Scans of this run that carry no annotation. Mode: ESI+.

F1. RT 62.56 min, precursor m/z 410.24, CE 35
126.88	15
156.80	6
223.02	6
231.17	42
232.02	18
232.92	13
233.91	12
249.51	11
252.35	5
308.17	9
317.19	10
357.28	7
358.00	20
365.42	8
367.46	6
375.18	17
375.80	45
379.09	9
392.55	19
393.24	100
394.33	17
401.97	10

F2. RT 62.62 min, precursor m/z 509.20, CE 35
208.68	1
266.65	2
279.67	3
299.03	13
312.21	2
315.25	2
315.93	2
317.06	100
322.30	2
328.22	2
363.00	1
368.41	2
381.03	2
387.54	1
419.00	2
435.41	4
449.10	2
451.46	3
465.23	4
473.28	2
490.39	3
491.28	21

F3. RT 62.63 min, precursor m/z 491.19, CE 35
187.92	3
223.05	4
237.18	3
263.62	3
283.12	6
299.08	3
300.94	100
306.25	4
322.16	3
323.28	3
331.22	5
349.05	3
403.45	7
417.56	3
419.27	5
433.27	38
434.53	6
447.47	3
457.36	4
475.22	21
476.31	14
483.67	10

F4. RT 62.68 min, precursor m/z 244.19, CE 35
226.10	100

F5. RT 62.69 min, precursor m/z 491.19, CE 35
188.88	3
203.09	5
257.05	3
265.17	7
282.96	8
287.42	4
292.27	4
300.55	17
301.16	100
364.57	3
378.42	4
403.21	5
419.25	6
432.73	5
433.37	22
447.44	4
449.88	6
461.35	6
474.81	9
475.52	11
476.57	3
483.74	5

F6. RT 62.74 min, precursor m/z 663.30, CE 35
237.18	5
291.05	18
337.16	7
368.16	7
374.85	10
471.22	9
473.13	5
487.35	5
500.72	10
507.91	8
508.56	12
517.34	6
566.84	5
598.91	6
602.28	8
605.76	6
619.42	69
627.10	33
631.28	5
644.66	70
645.37	100
655.79	8

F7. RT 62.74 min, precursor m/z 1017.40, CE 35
530.33	12
561.23	25
624.97	18
686.44	13
693.27	22
693.91	11
725.28	10
807.25	13
836.63	10
837.93	10
841.45	9
854.63	27
859.27	33
862.55	26
870.46	17
876.47	17
883.83	10
967.84	56
972.52	100
973.57	50
998.51	16
999.57	80

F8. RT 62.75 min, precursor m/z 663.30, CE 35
291.48	9
292.15	9
309.02	9
327.19	11
337.05	12
338.43	16
395.07	15
403.30	11
405.29	16
425.36	7
486.08	7
491.44	12
577.35	8
578.52	9
618.21	12
619.46	77
620.34	36
621.23	9
628.64	32
637.71	10
646.06	100
647.97	10

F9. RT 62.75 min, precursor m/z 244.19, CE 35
226.09	100

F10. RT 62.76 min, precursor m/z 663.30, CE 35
283.30	30
455.29	28
473.14	44
474.93	38
493.02	14
499.56	13
518.74	12
545.78	15
559.93	26
569.43	18
577.02	17
582.75	14
591.06	19
606.78	12
616.94	19
620.50	16
629.21	41
633.30	14
640.58	14
642.63	13
646.73	42
647.59	100

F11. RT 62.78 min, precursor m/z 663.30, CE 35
291.21	52
309.19	7
337.32	9
374.22	5
384.50	7
417.23	5
425.25	6
435.16	9
453.08	9
508.36	5
526.97	9
577.50	7
592.61	5
603.39	8
609.34	8
619.45	37
623.17	5
624.90	6
627.10	48
644.33	45
645.06	100
649.14	6

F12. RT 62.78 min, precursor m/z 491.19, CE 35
163.04	1
173.03	2
182.11	1
281.14	1
299.12	100
334.94	2
337.25	1
445.26	3
454.57	2
461.31	1
473.38	7

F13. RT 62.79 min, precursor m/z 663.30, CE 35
273.60	28
291.16	43
292.40	20
338.17	40
398.15	27
412.38	17
436.43	31
451.64	19
464.66	21
501.44	20
517.64	20
559.32	37
564.04	20
567.77	17
573.64	19
577.39	22
592.28	17
619.38	76
620.38	100
628.11	27
645.67	18
646.36	74

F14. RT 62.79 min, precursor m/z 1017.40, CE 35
400.38	12
528.30	14
644.30	21
686.32	25
693.18	20
719.31	13
770.51	32
824.44	10
836.56	21
845.32	17
847.56	10
889.40	12
912.60	13
936.74	10
938.80	12
957.40	22
971.50	13
972.88	26
973.87	12
997.62	15
999.37	100
1000.62	10

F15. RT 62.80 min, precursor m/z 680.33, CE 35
291.16	12
292.16	4
309.21	15
326.86	6
487.34	3
488.46	4
508.68	3
520.59	4
524.00	4
537.12	3
555.31	5
572.27	6
599.65	3
606.68	3
618.46	3
633.63	4
634.66	3
635.60	4
636.33	4
644.98	31
661.48	7
662.84	100

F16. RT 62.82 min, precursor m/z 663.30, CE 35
273.18	4
291.27	49
309.03	10
337.25	6
387.02	4
417.27	4
435.20	7
437.18	8
471.18	12
489.48	9
508.44	4
531.67	4
552.30	5
561.46	6
577.20	6
589.40	5
609.31	4
619.51	15
626.16	6
627.36	15
644.19	15
645.12	100

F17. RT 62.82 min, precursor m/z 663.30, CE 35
322.04	15
361.27	9
400.10	10
454.09	12
471.17	11
472.50	35
492.47	9
502.60	21
510.50	10
542.11	14
567.82	27
574.56	21
577.27	12
583.22	51
618.58	9
619.39	41
620.41	32
628.53	19
632.51	12
645.56	100
646.50	44
647.75	13

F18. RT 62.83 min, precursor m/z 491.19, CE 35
163.01	3
229.08	1
265.29	1
274.25	1
280.91	3
299.16	100
321.19	1
337.63	1
351.43	2
375.23	2
393.00	1
398.21	1
400.97	1
417.14	1
421.53	1
461.32	2
472.13	1
473.31	7
482.27	3

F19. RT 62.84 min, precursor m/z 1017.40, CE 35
383.12	28
449.26	17
597.36	10
615.35	31
689.06	10
695.32	28
708.68	13
764.69	20
789.44	16
815.66	12
823.66	12
826.09	24
843.35	22
854.34	21
861.82	21
935.89	12
955.22	12
967.43	38
972.68	100
973.54	43
987.70	14
998.62	31

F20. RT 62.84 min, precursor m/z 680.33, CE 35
253.46	2
259.19	2
291.21	23
309.30	15
337.04	2
445.80	3
451.37	2
453.33	3
487.21	3
488.28	2
503.13	2
533.35	3
555.69	2
591.06	3
626.70	2
635.13	3
643.90	4
645.03	30
661.45	16
662.92	100
671.22	3
680.39	2

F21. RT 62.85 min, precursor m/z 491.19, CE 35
163.07	3
299.06	100
300.90	1
317.00	1
337.17	1
404.97	2
433.44	1
445.48	1
447.32	2
455.13	2
460.43	2
472.60	4
473.43	6
482.00	1
490.89	1

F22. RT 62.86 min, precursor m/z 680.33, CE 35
198.20	2
291.22	24
309.05	20
315.11	3
335.27	3
344.50	3
453.13	5
473.26	3
482.94	4
488.26	5
527.26	3
546.12	5
556.19	3
627.29	4
634.22	3
643.86	4
645.04	33
661.31	9
662.10	16
662.81	100
663.50	2
671.22	2

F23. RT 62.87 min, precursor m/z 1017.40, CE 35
469.61	49
556.27	12
685.37	15
694.45	30
695.79	18
758.34	32
762.45	30
780.24	14
829.52	36
853.19	32
855.76	35
873.45	13
883.46	12
955.57	23
958.67	15
971.35	37
973.51	47
982.61	45
985.57	100
999.83	37
1000.58	47
1009.49	29

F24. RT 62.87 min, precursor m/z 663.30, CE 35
254.42	11
283.16	12
292.27	11
369.56	13
437.17	19
455.14	53
467.50	13
473.26	42
485.44	10
502.30	13
503.35	18
511.45	20
516.24	11
521.00	14
591.23	18
594.34	11
620.61	36
628.18	14
629.64	27
644.70	12
647.15	100
648.89	42

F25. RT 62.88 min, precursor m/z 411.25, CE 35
156.99	3
192.00	3
231.01	8
231.91	8
248.88	10
249.91	4
257.35	4
281.06	5
325.34	3
353.09	7
358.09	11
366.63	3
367.43	4
370.41	6
375.80	12
379.29	10
381.35	6
383.16	4
392.53	13
393.29	100
394.24	9
401.73	4

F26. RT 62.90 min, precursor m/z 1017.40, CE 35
543.35	21
544.66	12
640.31	14
695.21	28
700.62	11
768.37	27
812.22	14
826.37	27
828.21	14
844.16	37
855.52	32
856.83	20
917.59	12
927.59	13
936.64	16
937.49	28
956.85	21
967.73	18
973.65	100
974.58	24
986.33	39
1000.53	58

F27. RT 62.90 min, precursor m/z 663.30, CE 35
283.09	10
291.30	30
301.15	13
309.28	7
381.33	10
383.30	16
437.28	14
455.27	34
461.41	9
464.55	10
472.03	20
473.17	15
510.39	11
594.67	8
601.27	8
620.46	9
621.41	9
624.19	12
629.29	20
637.41	10
647.20	100
656.35	9

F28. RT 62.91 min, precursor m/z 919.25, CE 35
256.98	1
303.02	75
465.00	17
608.56	1
712.40	5
713.53	1
757.12	100
779.69	1
781.36	10
782.48	5
882.48	2
900.48	13
901.57	5

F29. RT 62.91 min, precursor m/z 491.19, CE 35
237.03	6
274.93	5
299.10	55
300.18	100
322.02	6
326.12	6
364.18	8
375.54	4
393.33	6
403.43	7
432.32	4
434.35	4
436.24	6
446.19	13
457.11	5
464.07	13
468.69	9
470.90	5
474.23	48
475.00	6
478.05	4
491.20	10

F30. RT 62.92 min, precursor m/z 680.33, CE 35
291.69	25
292.31	7
310.18	12
381.09	10
405.52	6
414.28	7
425.17	12
454.33	6
457.53	8
471.04	7
477.40	7
602.21	8
617.48	8
618.41	8
628.12	6
635.48	6
637.63	6
645.83	32
661.55	9
662.52	23
663.13	26
663.95	100

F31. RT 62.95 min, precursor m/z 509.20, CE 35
227.09	1
234.03	3
241.01	2
281.09	7
299.23	7
317.14	100
365.36	1
367.19	4
368.36	5
379.20	1
409.26	2
410.42	2
422.70	2
447.25	1
449.08	3
462.21	3
478.32	2
485.27	1
490.68	6
491.35	11

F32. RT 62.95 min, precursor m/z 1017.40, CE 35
477.57	21
564.26	21
597.74	9
600.62	16
628.69	25
692.18	19
695.30	84
703.47	29
724.65	18
762.49	8
804.66	20
838.84	30
920.90	15
943.55	10
967.66	9
972.03	100
973.58	54
981.66	9
986.90	9
999.84	14
1000.74	36
1017.74	11

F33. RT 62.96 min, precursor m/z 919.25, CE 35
303.09	71
447.16	1
465.11	22
530.40	2
595.17	2
627.04	1
694.49	2
712.41	11
713.45	2
757.11	100
779.38	3
781.28	15
782.50	5
882.47	1
900.60	12
901.60	6

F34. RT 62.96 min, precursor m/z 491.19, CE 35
196.82	3
198.93	4
210.34	6
250.09	3
254.82	5
282.28	7
292.26	7
299.10	48
300.20	100
305.41	8
365.20	4
403.27	3
406.47	3
415.21	4
425.10	5
433.44	9
446.50	4
456.38	4
462.38	3
473.21	5
474.29	22
483.50	7

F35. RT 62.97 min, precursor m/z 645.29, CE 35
273.16	13
280.97	9
291.21	39
309.12	55
326.12	7
337.21	13
411.22	18
435.30	37
449.22	7
452.65	8
453.26	62
459.19	7
487.34	16
496.35	7
501.01	7
584.81	14
603.52	10
609.08	31
609.91	8
613.43	32
626.34	17
627.28	100

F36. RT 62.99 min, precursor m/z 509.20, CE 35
162.95	7
187.01	2
213.85	2
224.98	3
236.93	2
275.09	2
281.22	2
293.21	2
299.12	7
317.19	100
335.28	2
351.20	2
367.49	3
368.17	11
379.30	2
429.79	6
448.22	2
465.41	3
473.33	2
491.21	10
492.74	4
499.66	3

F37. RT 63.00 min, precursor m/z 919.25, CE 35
257.07	1
303.08	73
447.03	2
465.13	19
610.22	2
666.41	1
712.43	7
713.51	2
757.14	100
779.40	3
781.36	12
782.33	4
900.46	9
901.64	5

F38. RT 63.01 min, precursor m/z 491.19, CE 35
235.10	3
267.08	4
276.26	6
296.95	6
299.07	51
300.15	100
313.33	4
324.95	4
336.06	5
355.15	7
362.07	5
402.54	11
406.48	6
431.03	4
433.31	3
448.43	5
460.26	7
474.29	26
476.28	4
481.76	7
482.68	12
483.31	3

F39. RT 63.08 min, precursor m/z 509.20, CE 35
163.08	2
235.12	5
267.16	2
275.17	2
281.24	2
299.04	6
317.12	100
347.11	3
360.87	3
367.42	3
368.41	5
391.28	2
396.41	3
420.30	2
422.70	2
430.15	10
447.05	3
465.33	8
473.35	3
490.33	4
491.22	19
508.96	3

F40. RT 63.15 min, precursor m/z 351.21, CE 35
159.01	4
163.07	5
195.06	56
211.00	6
221.36	5
225.08	28
244.98	4
253.19	5
262.91	6
277.07	6
283.21	5
291.07	7
293.18	8
305.17	4
306.87	4
315.23	13
323.21	9
332.61	14
333.27	100
334.22	5
341.80	6
347.45	4

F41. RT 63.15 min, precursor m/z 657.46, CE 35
429.36	9
435.32	12
461.95	30
481.04	10
502.36	12
514.10	11
561.12	54
577.19	9
584.71	12
591.32	9
597.37	14
598.48	11
599.39	17
611.42	41
622.21	12
625.16	54
626.23	18
628.12	12
636.09	18
639.18	100
640.66	9
648.36	14

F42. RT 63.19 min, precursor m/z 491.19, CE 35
163.07	3
192.10	1
216.77	1
255.02	1
271.30	3
274.12	1
281.15	2
294.35	1
299.10	100
337.14	1
340.33	1
349.19	3
350.33	2
392.67	1
447.28	4
454.96	1
459.18	1
464.26	2
472.44	6
473.32	10
474.29	2
477.42	1

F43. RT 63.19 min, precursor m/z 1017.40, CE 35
453.20	6
562.22	7
604.06	17
675.50	5
688.21	7
689.10	9
723.55	15
745.59	18
789.32	21
796.56	10
806.96	9
836.59	8
854.29	25
897.69	12
937.23	8
944.57	15
946.45	12
972.64	100
973.54	17
984.69	40
998.47	20
999.09	5

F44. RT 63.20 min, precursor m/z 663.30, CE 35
213.13	9
271.27	7
291.34	7
299.14	7
309.02	7
328.28	8
337.35	13
353.00	12
433.64	7
452.96	18
457.27	7
471.28	9
513.44	7
567.28	12
600.52	16
617.53	8
619.41	14
626.84	9
627.44	11
644.61	54
645.26	100
646.17	8

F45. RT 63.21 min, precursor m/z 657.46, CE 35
347.52	8
351.24	11
378.30	16
385.34	9
411.26	11
439.05	13
447.40	9
458.79	8
462.13	29
495.41	21
501.32	7
515.79	11
538.41	9
553.39	8
559.40	11
560.91	7
567.36	26
625.04	17
630.68	12
639.17	100
639.93	13
648.24	28

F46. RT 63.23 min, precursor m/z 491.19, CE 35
163.00	3
186.97	1
253.37	1
286.32	1
299.13	100
335.85	2
349.26	2
350.23	3
393.39	1
413.95	1
428.91	1
431.45	1
447.32	1
455.00	1
462.98	1
472.67	4
473.48	7
474.36	1

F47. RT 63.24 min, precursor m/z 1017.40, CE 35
352.39	18
676.28	14
695.56	18
733.37	15
766.59	13
767.32	19
781.78	14
815.75	36
824.06	33
825.62	9
854.24	12
855.43	4
914.34	100
931.55	9
938.75	13
940.16	11
972.59	59
973.59	37
985.83	9
998.45	21
999.53	24
1017.19	32

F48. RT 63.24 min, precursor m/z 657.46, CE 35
306.07	23
351.40	14
372.92	25
397.26	11
411.11	17
422.89	14
462.07	54
477.31	12
485.58	11
489.41	12
563.05	10
565.71	14
609.33	15
624.17	23
625.32	28
630.95	35
639.22	100
640.34	17
641.36	14
644.65	13
647.82	29
649.13	11

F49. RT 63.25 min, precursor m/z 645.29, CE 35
337.31	3
339.11	1
371.27	1
391.42	2
393.18	2
407.35	5
409.42	2
411.24	27
417.19	6
435.17	100
435.86	1
453.14	71
471.09	2
541.29	2
558.28	1
563.41	2
576.18	2
581.34	4
591.25	2
600.08	2
609.27	32
627.31	43

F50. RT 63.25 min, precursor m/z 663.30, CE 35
323.77	5
337.17	23
367.38	8
443.47	6
452.06	4
452.71	9
453.35	8
454.39	6
463.15	6
467.55	4
471.27	16
507.16	14
537.33	5
565.33	7
577.46	5
607.56	10
617.33	10
619.52	18
627.20	11
628.35	9
645.07	100
645.92	42

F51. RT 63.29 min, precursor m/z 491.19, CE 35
163.18	2
196.74	1
255.11	2
281.13	2
299.18	100
318.75	2
349.44	2
350.34	4
393.35	2
395.26	1
419.47	2
436.32	1
445.13	3
447.19	1
454.34	2
455.27	3
457.26	1
472.22	1
472.86	2
473.48	3
482.39	1

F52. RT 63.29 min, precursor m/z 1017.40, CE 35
394.09	8
483.90	5
513.14	25
544.44	17
662.43	23
725.41	6
733.16	11
765.26	11
797.97	16
825.57	11
843.36	28
854.82	12
867.48	8
901.52	6
926.92	26
964.33	29
972.54	56
973.28	100
974.03	18
985.40	8
998.72	32
999.39	21

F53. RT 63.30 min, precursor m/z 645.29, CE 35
215.10	1
253.13	1
293.23	1
367.24	2
383.10	2
393.30	2
407.32	8
409.27	1
411.26	32
417.35	6
435.23	100
453.10	69
459.21	1
470.77	3
563.17	5
576.13	2
581.15	5
591.39	2
609.20	43
626.67	6
627.35	51

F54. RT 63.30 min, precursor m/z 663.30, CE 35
293.26	5
306.25	5
309.00	9
337.22	18
370.44	5
409.46	4
453.07	5
471.17	21
491.07	6
501.91	5
517.40	5
558.93	6
592.75	8
599.26	4
619.58	9
627.06	22
628.88	6
635.45	12
644.84	100
645.66	56
646.53	10
653.82	6

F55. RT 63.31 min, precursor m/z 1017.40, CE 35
615.57	12
660.23	18
677.31	44
690.39	42
692.20	19
693.37	37
744.09	21
844.05	23
867.94	31
871.25	36
888.48	27
928.66	17
937.56	24
967.70	33
972.26	30
973.46	100
974.54	66
982.63	53
985.59	36
999.63	12
1000.93	72
1017.70	21

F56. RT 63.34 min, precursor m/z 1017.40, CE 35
432.29	10
656.40	23
672.18	31
694.16	28
722.14	9
743.41	39
764.60	20
855.60	24
866.40	45
874.71	26
883.40	12
884.65	22
928.46	14
974.93	32
982.59	32
986.25	48
999.30	93
1000.58	40
1001.84	100

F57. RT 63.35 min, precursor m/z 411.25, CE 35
185.98	4
187.08	3
296.26	1
314.17	4
366.38	4
384.39	5
393.18	5
394.31	100

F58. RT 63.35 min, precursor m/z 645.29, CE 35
301.15	2
394.31	3
407.36	2
410.55	3
411.25	9
412.38	24
418.44	4
435.25	27
436.25	100
452.34	2
453.51	35
454.29	55
512.16	2
537.01	5
557.87	3
563.77	4
576.38	4
582.36	4
599.37	3
609.65	3
610.37	48
628.28	57

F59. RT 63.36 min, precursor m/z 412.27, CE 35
185.92	5
187.08	2
284.18	1
296.12	2
314.26	4
366.35	3
384.31	4
385.32	1
394.33	100
395.37	19

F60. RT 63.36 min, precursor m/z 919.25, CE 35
303.01	72
447.07	2
465.03	25
530.26	2
532.46	1
595.14	2
757.11	100
781.52	3
882.58	2
900.53	11
901.61	6

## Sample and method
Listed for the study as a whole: Daucus carota, Capsicum annuum, Malus pumila, Brassica oleracea var. italica
Mass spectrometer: LTQ-FT (Thermo Fisher Scientific)
Run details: organism: Solanum melongena; isolate: KDRI2022_SE62_KP006; tissue: fruit
Study: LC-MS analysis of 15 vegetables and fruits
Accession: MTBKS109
